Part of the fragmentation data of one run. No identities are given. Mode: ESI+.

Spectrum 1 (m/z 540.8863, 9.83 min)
ProductMz, I [%]
539.3676, 13
539.2507, 16
505.3933, 19
504.4586, 10
499.2779, 9
497.2787, 10
430.8346, 16
425.2143, 9
404.9142, 16
379.9143, 16
362.1281, 14
338.9105, 18
336.9347, 12
315.2381, 10
310.9280, 11
297.1004, 10
282.2986, 14
281.0260, 10
279.0909, 12
275.1319, 11
265.9696, 14
226.9480, 13
216.9276, 15
214.9477, 13
204.0399, 15
202.0463, 8
201.9728, 11
201.9498, 16
200.9526, 100
197.9736, 16
175.0318, 12
174.9475, 17
158.9633, 41
134.9993, 14
129.9873, 30
127.0297, 19

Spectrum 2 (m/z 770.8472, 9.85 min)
ProductMz, I [%]
770.8572, 3
768.1080, 4
702.8828, 4
702.8387, 3
660.0251, 4
569.0140, 4
566.8924, 6
566.8419, 3
558.8859, 3
547.8513, 3
518.8700, 3
514.7754, 4
500.9349, 3
499.8086, 4
498.9049, 6
496.1225, 5
467.5375, 4
431.9035, 4
430.9845, 3
430.9147, 40
420.8838, 4
411.1869, 4
407.2615, 3
405.3039, 4
362.9276, 49
336.9468, 3
329.2392, 5
296.9915, 4
296.9469, 5
295.9532, 4
294.9383, 13
265.9671, 7
228.9549, 4
227.9533, 9
226.9514, 100
158.9607, 4

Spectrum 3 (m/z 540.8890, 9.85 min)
ProductMz, I [%]
538.5928, 8
538.4589, 8
500.3427, 6
499.2882, 7
497.2801, 4
386.1787, 9
362.9174, 9
336.0268, 10
310.9252, 6
270.9857, 6
269.0660, 5
268.9452, 11
265.9606, 8
229.1731, 8
226.9545, 21
202.9546, 10
201.9592, 8
200.9526, 100
197.9755, 10
158.9613, 19
132.9863, 10
129.9862, 11
107.9630, 10

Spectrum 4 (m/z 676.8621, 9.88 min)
ProductMz, I [%]
674.6410, 11
653.4304, 12
617.8489, 12
608.8734, 12
582.8705, 10
577.4430, 11
567.8134, 11
515.8880, 14
511.9164, 12
498.8834, 11
486.8656, 15
472.9074, 51
469.9231, 13
467.5288, 11
466.5447, 16
431.8938, 12
430.9016, 16
405.2917, 10
404.9110, 69
401.9286, 22
382.3124, 14
362.9288, 16
337.9218, 13
336.9274, 100
333.9686, 12
320.8752, 13
294.9439, 12
270.9796, 14
268.9647, 10
266.9351, 12
227.9604, 12
227.7742, 11
226.9536, 40
200.9483, 58
174.9427, 10
158.9779, 14

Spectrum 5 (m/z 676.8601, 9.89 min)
ProductMz, I [%]
676.8503, 15
673.3135, 14
608.9228, 18
608.8807, 18
556.3106, 14
540.9002, 30
513.1736, 18
498.8925, 22
488.2501, 17
472.9625, 16
472.9013, 100
469.9255, 22
455.3111, 14
437.3583, 17
430.9097, 30
427.8543, 14
420.8969, 14
420.3418, 14
406.9443, 27
404.9795, 15
404.9161, 92
401.9442, 17
373.2263, 15
366.9017, 14
362.9248, 34
336.9319, 82
311.9262, 23
265.9655, 58
242.9280, 13
228.9561, 15
227.9575, 16
226.9529, 47
200.9530, 23
158.9612, 26
147.0768, 21
129.9900, 24

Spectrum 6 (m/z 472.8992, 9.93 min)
ProductMz, I [%]
471.3289, 6
470.2013, 9
413.2605, 9
369.1398, 12
363.7832, 8
353.9695, 15
335.2657, 15
300.1356, 11
291.0818, 10
274.1509, 8
263.1616, 11
237.1052, 8
227.9557, 16
226.9460, 16
201.9548, 11
200.9525, 100
198.9920, 13
197.9726, 7
159.9668, 9
158.9666, 10
135.0032, 11
129.9866, 13

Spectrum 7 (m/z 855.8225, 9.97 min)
ProductMz, I [%]
852.7159, 16
741.8574, 14
731.8739, 15
686.7885, 18
619.5294, 14
587.5611, 18
582.8735, 17
521.1823, 21
515.9047, 24
514.8870, 29
498.9614, 16
466.5156, 14
447.9034, 33
446.9005, 39
444.8550, 17
431.9334, 19
430.9145, 17
404.9015, 18
401.9367, 21
397.1935, 16
379.9093, 18
378.9044, 21
362.9241, 28
336.9343, 16
311.9283, 20
310.9203, 15
294.9427, 33
273.1577, 17
268.9375, 15
243.9395, 15
243.1227, 18
242.9241, 19
226.9516, 100
217.1061, 15
210.9483, 23
158.9628, 51

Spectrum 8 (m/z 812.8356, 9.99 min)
ProductMz, I [%]
809.7354, 24
726.1304, 13
677.8632, 12
676.8412, 30
674.3495, 16
634.8711, 28
608.8810, 27
607.4776, 14
547.8215, 16
541.9216, 17
540.8953, 47
537.9194, 38
536.8604, 15
512.9374, 15
488.8687, 14
474.9105, 21
472.9781, 14
472.8973, 30
469.9281, 23
441.2946, 12
430.9020, 22
427.1286, 16
406.9188, 16
404.9139, 14
401.9388, 31
381.3080, 16
366.9080, 14
363.9481, 15
362.9249, 15
333.9566, 16
312.9206, 15
301.1688, 13
257.9810, 12
242.9212, 16
226.9507, 100
200.9501, 16

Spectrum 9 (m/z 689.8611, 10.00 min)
ProductMz, I [%]
687.5978, 18
676.8811, 20
676.8014, 19
644.4144, 17
629.8564, 20
622.2873, 19
619.3369, 19
575.6921, 18
532.8744, 19
504.8517, 19
502.8772, 20
473.3678, 25
472.9057, 21
459.9074, 24
456.3037, 24
447.9124, 17
430.9174, 35
418.9378, 18
418.8604, 18
417.9119, 16
402.9300, 19
388.8610, 25
382.1790, 18
363.9306, 19
362.9308, 47
352.8911, 36
336.9267, 55
333.2115, 17
294.9498, 20
276.9371, 18
251.1666, 22
242.9212, 28
226.9842, 19
226.9484, 100
158.9673, 19
132.9881, 17

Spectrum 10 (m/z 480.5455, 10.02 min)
ProductMz, I [%]
480.5492, 100
441.3069, 7
437.3399, 7
425.2671, 4
392.1880, 9
387.2260, 8
350.9706, 8
345.1043, 8
343.1519, 8
320.8740, 7
305.2788, 6
271.1353, 6
270.9224, 9
270.3232, 6
256.3053, 6
243.7780, 9
240.0603, 7
232.9537, 8
230.9290, 8
216.9186, 8
209.2090, 10
173.1200, 6
158.9647, 4
140.9576, 8
123.9375, 6

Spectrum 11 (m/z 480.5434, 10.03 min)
ProductMz, I [%]
480.5502, 100
478.5247, 4
478.3506, 7
478.3152, 4
478.0938, 5
477.2369, 4
441.2956, 6
420.1557, 6
413.2827, 3
408.2719, 7
407.2110, 4
374.9178, 4
362.9570, 8
356.2243, 4
350.9662, 11
344.1469, 8
320.8699, 6
310.9024, 4
265.9590, 5
256.3017, 9
244.2190, 6
231.1918, 4
230.9255, 6
230.0523, 4
196.2379, 7
190.9243, 3
179.1015, 9
174.1346, 9
158.9670, 7

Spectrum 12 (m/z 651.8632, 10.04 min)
ProductMz, I [%]
649.4343, 25
537.9294, 15
515.3957, 18
479.3740, 14
472.9164, 13
446.9136, 17
405.8386, 14
404.9298, 24
395.8930, 12
378.8742, 14
377.0209, 16
365.0035, 13
336.9229, 41
334.0140, 12
333.9377, 16
320.8699, 12
315.0782, 15
311.9225, 15
310.8989, 17
276.6914, 15
263.0654, 18
247.0262, 14
243.9416, 40
242.9227, 27
237.1088, 12
230.9407, 12
227.9529, 15
226.9493, 100
200.9532, 15
197.9717, 13
176.9295, 12
174.9528, 16
174.9360, 16
159.9697, 13
158.9684, 36
153.0560, 14

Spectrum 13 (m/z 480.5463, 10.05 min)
ProductMz, I [%]
480.5500, 100
478.5301, 6
478.0557, 2
477.4075, 5
463.2124, 4
445.2836, 5
441.3196, 5
423.2463, 5
416.1195, 7
414.0962, 7
350.9717, 8
344.1365, 5
329.1441, 8
314.0834, 5
305.9051, 7
303.2411, 5
282.1312, 2
270.3200, 5
258.8959, 5
242.2702, 5
238.1002, 4
233.0935, 8
226.9572, 12
208.0076, 3
206.0917, 10
200.9500, 5
195.0969, 8
184.0713, 7
175.9491, 6
158.9648, 8
137.0510, 9
123.1125, 3
123.0441, 7

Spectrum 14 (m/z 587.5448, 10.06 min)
ProductMz, I [%]
587.5514, 100
556.3648, 7
554.3856, 11
540.9490, 12
527.8693, 8
523.1791, 9
474.9321, 10
469.9402, 6
461.4366, 9
434.8547, 11
432.9187, 6
430.9251, 8
406.9107, 11
404.9239, 13
401.9358, 15
388.8570, 8
373.9443, 9
373.1673, 7
362.9272, 25
337.9253, 10
336.9347, 10
315.2838, 8
311.9391, 11
298.9245, 10
295.9692, 10
294.9359, 12
265.9653, 10
253.8737, 9
249.1740, 10
245.9464, 8
243.9397, 8
226.9491, 60
200.9467, 12
158.9610, 8
98.0384, 8
90.9799, 11

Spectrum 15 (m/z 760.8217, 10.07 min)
ProductMz, I [%]
758.3459, 15
745.8692, 14
648.0518, 16
621.0417, 19
545.9178, 16
540.8918, 24
530.9098, 13
517.9301, 15
514.8864, 15
498.9084, 14
490.9477, 18
489.8767, 15
472.8939, 28
470.8207, 16
437.1985, 17
434.9003, 18
421.9085, 16
404.8978, 20
388.8609, 18
385.2157, 14
378.8983, 16
366.8965, 16
362.9258, 20
355.0840, 13
353.9224, 24
352.8980, 47
337.9399, 15
301.0962, 15
294.9395, 32
265.9592, 13
244.9603, 17
243.9395, 27
226.9513, 100
216.9264, 38
212.7560, 20
200.9513, 35

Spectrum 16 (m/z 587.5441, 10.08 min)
ProductMz, I [%]
585.2596, 28
572.5076, 30
477.3170, 37
475.3884, 32
459.3577, 45
423.4477, 42
404.9019, 48
397.1905, 37
389.3013, 48
389.2424, 46
386.2131, 28
366.9123, 30
362.9356, 38
340.9105, 55
336.9254, 40
328.9028, 42
320.2475, 27
315.8818, 29
268.9447, 47
229.0009, 49
228.9588, 56
226.9532, 100
200.9517, 82
197.9822, 30
177.9375, 50
175.9523, 40
165.0391, 47
158.9652, 99
153.0541, 51
144.9866, 38
134.9994, 32
129.9892, 55
121.0611, 44
109.8777, 38
107.9689, 42
90.9772, 56

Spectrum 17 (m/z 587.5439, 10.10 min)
ProductMz, I [%]
587.5469, 100
585.4736, 7
585.4078, 7
540.9620, 13
531.4548, 7
530.2993, 6
525.8539, 11
519.2935, 7
519.2527, 5
472.8821, 20
447.5031, 6
439.8652, 8
421.9037, 6
411.1807, 8
392.9171, 6
382.3184, 10
375.3151, 11
366.9073, 9
362.9382, 8
336.9291, 16
333.8942, 12
329.2267, 9
317.2122, 7
315.2232, 6
294.9356, 11
265.9689, 9
252.9641, 7
252.8660, 9
247.1984, 8
243.9460, 7
226.9539, 24
216.9242, 9
201.9581, 8
200.9500, 20
158.9629, 20
122.0964, 9

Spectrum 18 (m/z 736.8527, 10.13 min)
ProductMz, I [%]
709.8345, 12
702.8636, 26
647.8500, 15
634.8815, 25
633.4536, 16
610.0908, 12
601.0355, 11
578.8442, 12
566.8685, 12
535.0875, 15
531.9019, 13
530.8422, 14
530.3470, 15
514.9102, 11
498.8919, 19
480.5448, 11
473.8973, 11
470.3410, 15
466.5307, 12
465.9033, 12
430.9092, 29
396.9930, 15
385.2054, 17
367.1877, 12
362.9260, 76
319.0707, 12
294.9405, 12
291.2035, 19
289.1490, 20
265.9579, 12
264.9624, 12
228.9498, 11
227.9582, 14
227.0756, 18
226.9473, 100
158.9619, 32

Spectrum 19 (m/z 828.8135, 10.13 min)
ProductMz, I [%]
826.4938, 16
682.8265, 15
676.8642, 14
650.8676, 15
616.9379, 16
589.5421, 20
580.2672, 15
556.8791, 16
529.3209, 15
498.8972, 20
486.9117, 16
447.8883, 20
431.9020, 17
430.9242, 19
430.8997, 19
424.8706, 21
423.2477, 18
422.8752, 42
420.8882, 34
418.9310, 15
394.9020, 16
364.9335, 15
362.9192, 36
353.9126, 15
353.2764, 21
352.8897, 20
339.9346, 18
336.9291, 27
302.9966, 15
292.1144, 19
263.1643, 16
228.9509, 16
226.9504, 100
216.9290, 15
200.9600, 29
158.9622, 41

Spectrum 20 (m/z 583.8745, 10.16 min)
ProductMz, I [%]
558.8609, 13
550.8306, 22
521.4197, 14
519.2905, 20
515.2620, 19
514.9865, 18
433.3504, 13
424.4847, 21
399.8528, 17
394.8858, 15
389.8595, 15
382.1683, 21
381.0525, 18
375.3167, 23
362.9247, 23
351.1583, 20
336.9248, 16
333.9323, 17
303.1453, 21
296.3163, 19
293.0366, 38
267.1534, 21
265.9566, 40
244.9273, 21
243.9365, 42
242.9265, 52
235.1228, 24
226.9493, 100
200.9456, 21
175.9557, 21
174.9419, 30
158.9636, 31
135.1000, 20
129.9817, 25
107.9659, 26
106.9509, 23

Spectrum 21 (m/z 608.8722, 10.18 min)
ProductMz, I [%]
576.8942, 10
555.2933, 10
515.8923, 10
501.9343, 8
472.9126, 8
471.2857, 9
447.8736, 10
446.8964, 9
446.8080, 9
439.1344, 8
432.9091, 8
422.8193, 10
406.9135, 11
404.9090, 36
404.8285, 8
402.9247, 16
375.9509, 9
363.9431, 9
362.9187, 16
340.2037, 9
337.9226, 11
336.9245, 100
332.9711, 8
279.0898, 9
270.9937, 10
270.9690, 8
268.9383, 9
266.9691, 9
265.9600, 9
243.9355, 10
242.9235, 11
235.1696, 9
226.9514, 28
201.9610, 8
200.9506, 55
158.9622, 17

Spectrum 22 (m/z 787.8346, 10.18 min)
ProductMz, I [%]
786.2064, 21
785.5251, 14
784.1970, 12
783.4899, 12
709.0577, 12
702.8624, 17
687.4755, 18
651.8752, 21
650.8526, 16
634.8830, 17
612.8488, 12
587.0629, 13
566.8881, 12
532.8083, 13
515.8996, 18
515.0970, 14
499.8809, 14
472.8943, 13
469.9453, 12
469.9193, 12
447.9145, 22
446.8864, 14
444.8372, 12
431.9076, 12
430.9026, 29
379.9236, 15
378.9204, 27
378.8891, 12
362.9276, 23
351.0181, 14
336.9335, 16
275.0648, 13
243.9389, 14
226.9518, 100
200.9494, 11
158.9632, 27

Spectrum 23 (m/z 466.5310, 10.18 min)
ProductMz, I [%]
466.5328, 100
464.8101, 10
464.5231, 14
463.3352, 9
462.5174, 7
418.3216, 16
405.2130, 12
362.9453, 12
352.2870, 14
347.1658, 15
334.1338, 10
308.1954, 9
275.1011, 8
265.9685, 14
243.2835, 11
242.2757, 12
233.1353, 9
226.9530, 25
221.9711, 12
198.9570, 9
178.9150, 14
158.9598, 24
129.9854, 35
123.0415, 15
107.9684, 14
95.0852, 14

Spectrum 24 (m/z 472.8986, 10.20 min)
ProductMz, I [%]
471.3938, 13
471.3295, 22
455.2758, 13
443.2579, 12
415.8155, 8
405.1305, 9
362.9249, 14
362.3630, 12
360.3315, 11
338.9984, 13
336.9209, 10
311.2368, 9
309.2107, 9
304.2542, 15
289.8995, 13
270.9751, 9
265.9672, 18
242.9262, 12
233.2578, 7
229.9685, 8
226.9460, 20
221.0804, 12
204.0598, 16
201.9530, 7
200.9504, 100
200.0090, 11
198.9577, 13
176.9777, 10
158.9653, 34
134.9993, 7
129.9851, 27
90.9781, 9

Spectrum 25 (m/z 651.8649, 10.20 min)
ProductMz, I [%]
649.4058, 12
635.9100, 11
540.8939, 25
531.8829, 11
492.8638, 14
472.9042, 13
468.8928, 13
455.3098, 11
449.2067, 15
431.9258, 16
430.9134, 13
422.8701, 12
385.1848, 11
382.8643, 17
381.0595, 11
378.9258, 14
352.9125, 15
310.9363, 33
297.2342, 12
294.9329, 25
265.9682, 15
244.9792, 13
244.9294, 11
243.9360, 23
243.0238, 12
242.9236, 34
240.9711, 12
227.9539, 16
226.9511, 100
218.9196, 18
216.9335, 12
200.9559, 39
175.9466, 12
174.9344, 14
158.9657, 60
129.9873, 16

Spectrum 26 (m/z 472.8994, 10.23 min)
ProductMz, I [%]
471.3699, 8
471.3250, 17
471.2406, 5
470.3251, 6
429.5224, 3
386.8784, 4
379.9341, 9
376.9993, 6
338.9438, 8
337.0156, 7
336.9331, 11
282.3190, 6
277.1828, 9
270.9852, 5
268.9643, 7
265.9657, 9
252.8795, 7
251.1292, 10
247.1304, 4
245.1508, 10
226.9490, 14
213.2066, 5
201.9447, 8
200.9494, 100
197.9823, 9
158.9626, 9
148.9992, 8
134.9972, 8
129.9875, 17

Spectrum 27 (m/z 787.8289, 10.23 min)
ProductMz, I [%]
784.7930, 18
741.8973, 14
650.8730, 14
585.8707, 15
584.3398, 14
514.8843, 22
511.9247, 14
509.3837, 15
502.4319, 13
498.9027, 14
472.9096, 14
469.9109, 18
447.9092, 26
447.0038, 16
446.8971, 21
394.8836, 13
393.3012, 13
379.9419, 17
379.9023, 14
378.9178, 31
362.9227, 33
336.9246, 14
311.9221, 13
280.9963, 15
265.9578, 15
244.9608, 12
243.9339, 16
242.9186, 14
228.9468, 15
227.1956, 15
226.9520, 100
219.0641, 13
200.9391, 13
184.0716, 15
174.9398, 14
158.9661, 22

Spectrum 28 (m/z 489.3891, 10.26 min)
ProductMz, I [%]
487.4000, 24
487.3604, 10
487.3209, 10
435.9137, 12
434.8797, 10
431.8552, 13
429.2948, 10
424.7176, 8
424.3321, 12
423.3927, 17
423.3146, 31
415.2675, 15
381.2963, 15
366.9023, 24
357.1761, 12
353.2623, 17
352.9048, 10
336.9346, 12
319.2328, 15
307.1491, 32
294.9361, 11
287.1273, 9
276.9239, 9
265.9694, 12
250.8608, 15
250.1552, 10
249.1521, 16
243.9397, 15
229.0578, 11
226.9480, 100
218.9208, 15
216.9250, 17
200.9529, 30
193.0785, 12
158.9641, 26
129.9827, 11

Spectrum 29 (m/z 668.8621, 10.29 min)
ProductMz, I [%]
566.8757, 21
550.4265, 15
531.3438, 19
519.3470, 16
505.0467, 17
499.9030, 15
498.8978, 15
476.2456, 13
467.5299, 18
465.2091, 13
461.1913, 15
434.8574, 19
434.5047, 15
430.9084, 23
404.9125, 15
403.2842, 12
393.3149, 15
363.9354, 15
362.9307, 39
354.8766, 12
328.2374, 11
314.8871, 18
310.9225, 15
294.9442, 32
279.9715, 12
265.9555, 12
242.9173, 20
230.9252, 17
227.9529, 20
226.9491, 100
216.9443, 21
205.1208, 12
200.9493, 34
158.9629, 67
128.9474, 19
98.8694, 22

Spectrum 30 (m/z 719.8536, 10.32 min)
ProductMz, I [%]
717.5978, 13
649.5538, 14
556.8736, 16
541.8907, 15
540.9067, 16
530.8611, 16
527.0254, 17
498.9146, 19
493.9040, 15
468.9286, 17
461.1733, 14
447.9014, 14
430.9247, 26
420.8828, 13
409.1517, 17
401.9348, 35
379.9064, 24
378.9350, 13
375.9434, 21
359.0609, 16
354.9074, 16
336.9272, 21
311.9339, 14
310.9180, 17
310.0597, 14
294.9332, 20
270.9701, 14
243.9400, 16
242.9234, 29
230.9278, 18
226.9493, 100
200.9574, 18
184.0676, 14
158.9630, 30
129.9865, 19
106.9511, 14

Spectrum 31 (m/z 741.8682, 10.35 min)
ProductMz, I [%]
683.0980, 16
611.4542, 14
582.8820, 15
514.8748, 17
505.8580, 19
488.9013, 18
473.8937, 14
472.9088, 24
446.8905, 20
439.8720, 13
438.1832, 14
420.8973, 19
405.9200, 15
404.9147, 39
403.9313, 20
393.2867, 18
384.1755, 20
378.9003, 13
363.9196, 14
362.9244, 18
341.0185, 14
336.9236, 85
303.2119, 17
301.1361, 13
294.9298, 19
268.9625, 17
266.0070, 19
265.9585, 30
244.9248, 13
232.8979, 19
228.9603, 19
226.9465, 58
216.9176, 14
200.9497, 100
158.9608, 38
51.8963, 13

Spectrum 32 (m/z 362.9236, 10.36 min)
ProductMz, I [%]
335.1422, 13
305.2014, 24
282.2707, 20
275.1572, 15
249.1575, 15
243.0507, 15
242.0496, 22
241.0536, 18
240.0596, 17
232.0638, 17
230.8043, 8
230.0572, 39
229.8589, 13
226.9491, 23
184.2057, 35
181.0831, 18
167.1003, 27
158.9633, 100
142.9704, 21
120.0771, 20
109.0298, 23
90.9752, 22

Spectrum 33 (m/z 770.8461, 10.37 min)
ProductMz, I [%]
704.0637, 4
702.8866, 4
701.7421, 4
634.8671, 5
625.0237, 5
624.8645, 4
587.8732, 4
570.8536, 6
569.4138, 4
505.8627, 4
500.8958, 5
499.8930, 5
498.9691, 4
498.8943, 6
472.8943, 4
437.1805, 4
433.9117, 5
432.9173, 9
431.9337, 4
430.9152, 26
430.8204, 4
391.9032, 4
378.8971, 5
364.9347, 5
363.9672, 5
362.9233, 43
337.9718, 4
336.9335, 6
295.9340, 4
294.9363, 17
228.9571, 9
227.9520, 6
226.9500, 100
223.1171, 4
181.0777, 4
158.9641, 9

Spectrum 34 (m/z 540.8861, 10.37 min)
ProductMz, I [%]
539.3469, 7
510.8644, 7
476.0676, 5
472.3232, 8
430.9444, 7
430.0607, 7
424.8679, 6
409.2210, 8
404.9153, 22
402.2657, 9
401.9385, 6
400.9177, 5
388.8518, 10
363.9279, 6
362.9242, 16
350.9323, 7
336.9252, 57
335.0293, 6
309.3144, 7
306.1060, 6
303.9475, 9
298.1292, 6
294.9351, 7
282.3208, 7
270.9758, 11
269.9495, 9
268.9626, 7
268.9401, 7
267.9032, 6
266.9610, 7
265.9634, 13
226.9484, 22
200.9483, 100
174.9337, 8
166.9049, 8
158.9643, 12

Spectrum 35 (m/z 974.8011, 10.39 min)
ProductMz, I [%]
852.8971, 10
838.8461, 21
829.8357, 12
771.8613, 14
770.8318, 29
745.8779, 15
709.9165, 10
702.8674, 20
681.9294, 10
667.8666, 9
655.3608, 9
655.1724, 11
636.8707, 10
634.8774, 45
567.9001, 11
566.8898, 68
563.8191, 10
499.8982, 22
498.9025, 56
447.9109, 9
445.9167, 11
430.9149, 100
427.2465, 10
364.9386, 14
362.9247, 40
295.9341, 10
294.9352, 12
267.1676, 9
243.9358, 9
242.9285, 12
228.9517, 13
226.9500, 23
173.0777, 13
158.9586, 13
150.1229, 13
129.9868, 9

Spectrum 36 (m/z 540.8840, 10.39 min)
ProductMz, I [%]
539.2823, 4
538.6077, 4
538.2983, 5
502.5052, 6
400.8620, 6
395.1684, 7
381.2484, 6
355.2405, 6
340.8942, 5
336.9210, 6
309.1360, 4
294.8669, 6
282.3142, 5
269.0022, 4
266.9627, 5
265.9639, 9
253.8793, 11
252.8656, 9
249.1450, 5
245.9480, 6
235.1330, 8
227.9560, 7
226.9499, 15
221.9711, 5
203.9624, 3
202.9688, 9
201.9693, 9
200.9504, 100
200.8563, 7
197.9729, 5
174.9548, 8
158.9594, 9
136.9342, 4
136.1180, 11
135.0057, 7
133.9787, 10

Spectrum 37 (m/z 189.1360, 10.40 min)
ProductMz, I [%]
174.1205, 21
160.1106, 9
149.1168, 46
135.1002, 41
134.8786, 5
134.0966, 100
132.0642, 16
123.9682, 13
121.0868, 23
118.9632, 21
108.9031, 18
106.9041, 14

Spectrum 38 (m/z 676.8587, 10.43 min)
ProductMz, I [%]
674.4821, 13
613.5391, 12
610.9194, 12
605.8926, 14
600.4867, 15
583.8754, 21
583.2168, 12
544.3344, 23
540.8903, 19
537.8878, 12
515.9198, 11
512.1296, 11
498.8992, 12
472.8965, 30
430.9130, 29
413.2613, 11
412.0121, 12
406.9297, 11
404.9176, 54
401.9473, 13
391.1711, 15
362.9223, 23
362.7635, 15
340.0057, 11
338.9350, 14
336.9283, 100
333.9521, 12
333.2723, 13
294.9405, 12
290.0680, 11
276.9364, 11
268.9385, 14
265.9628, 15
226.9503, 43
200.9505, 45
158.9619, 16

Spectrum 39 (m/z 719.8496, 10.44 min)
ProductMz, I [%]
717.5732, 7
650.8600, 6
606.9120, 6
592.7962, 7
547.3170, 6
544.3923, 6
544.3459, 6
534.3763, 8
532.8776, 7
515.8746, 8
498.9027, 8
498.8227, 9
478.8293, 7
472.8903, 7
463.0657, 7
447.0018, 7
430.9199, 13
405.0290, 6
404.9143, 19
379.9169, 6
378.9155, 7
362.9208, 14
336.9172, 6
333.9400, 6
314.1003, 7
310.9286, 9
310.8987, 8
309.9800, 6
306.8868, 9
294.9400, 12
265.9624, 6
243.9333, 17
226.9510, 100
200.9531, 7
175.9460, 6
158.9601, 15

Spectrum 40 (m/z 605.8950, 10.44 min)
ProductMz, I [%]
604.3309, 9
603.5142, 10
603.4056, 16
537.1264, 9
502.1843, 8
456.0050, 7
422.8973, 11
404.9289, 8
336.9254, 16
310.9303, 9
307.2320, 7
304.9757, 7
276.2148, 9
268.9435, 8
267.0604, 9
266.9666, 9
265.9650, 21
249.1608, 11
243.9391, 8
242.9144, 11
236.1413, 6
228.9548, 9
227.9501, 8
226.9520, 33
200.9490, 100
199.9886, 10
198.9992, 7
197.9870, 19
174.9391, 8
165.0845, 9
158.9601, 9
132.9923, 11
129.9824, 18
123.0482, 10
119.0827, 9
109.0984, 11

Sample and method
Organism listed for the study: Scleractinia
Mass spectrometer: maXis
Preparation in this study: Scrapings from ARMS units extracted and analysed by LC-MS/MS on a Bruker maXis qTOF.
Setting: coral reef with pH gradient, Papua New Guinea
Material: ARMS unit scrapings
Method: maXis qTOF LC-MS
Project: Papua New Guinea pH gradient ARMS
MassIVE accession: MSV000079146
